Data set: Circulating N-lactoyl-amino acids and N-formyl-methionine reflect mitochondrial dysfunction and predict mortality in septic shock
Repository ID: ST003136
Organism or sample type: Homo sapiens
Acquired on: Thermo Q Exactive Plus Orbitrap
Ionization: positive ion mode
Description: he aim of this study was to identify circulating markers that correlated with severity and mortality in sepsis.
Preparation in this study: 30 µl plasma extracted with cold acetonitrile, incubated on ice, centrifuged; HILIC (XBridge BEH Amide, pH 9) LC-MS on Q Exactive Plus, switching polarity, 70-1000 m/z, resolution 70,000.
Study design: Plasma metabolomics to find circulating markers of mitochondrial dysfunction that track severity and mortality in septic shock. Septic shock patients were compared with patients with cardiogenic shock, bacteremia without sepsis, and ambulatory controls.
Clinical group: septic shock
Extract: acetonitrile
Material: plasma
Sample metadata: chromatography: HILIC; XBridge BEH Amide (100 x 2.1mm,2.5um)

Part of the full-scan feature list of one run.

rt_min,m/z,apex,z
2.24,130.159,3.4e5,-
2.24,554.392,2.3e5,1
2.24,566.321,2.1e5,1
2.24,159.117,1.5e5,-
2.24,429.211,1.5e5,1
2.24,211.108,1.3e5,-
2.24,483.327,1.3e5,-
2.24,558.295,1.2e5,-
2.24,194.092,1.1e5,-
2.24,508.340,1.0e5,1
2.24,261.089,9.9e4,-
2.24,658.286,8.3e4,-
2.24,145.065,8.0e4,-
2.24,134.081,7.8e4,-
2.24,295.122,7.5e4,-
2.24,267.122,7.1e4,-
2.24,562.327,5.9e4,-
2.26,242.048,1.1e5,-
2.26,438.297,7.5e4,-
2.26,478.329,6.2e4,-
2.26,385.082,6.0e4,-
2.28,328.248,4.3e5,1
2.28,153.061,2.6e5,-
2.28,496.378,1.8e5,1
2.28,416.337,7.8e4,-
2.28,170.100,6.5e4,-
2.28,992.675,6.3e4,-
2.28,227.048,5.9e4,-
2.30,130.086,4.6e5,1
2.30,350.232,1.9e5,-
2.30,580.408,8.6e4,-
2.30,560.311,8.5e4,-
2.30,312.073,7.7e4,-
2.30,578.392,7.4e4,-
2.30,153.128,6.9e4,-
2.30,386.180,6.6e4,-
2.32,235.169,6.6e4,-
2.32,153.056,6.3e4,-
2.34,108.044,1.6e5,-
2.34,124.076,1.4e5,-
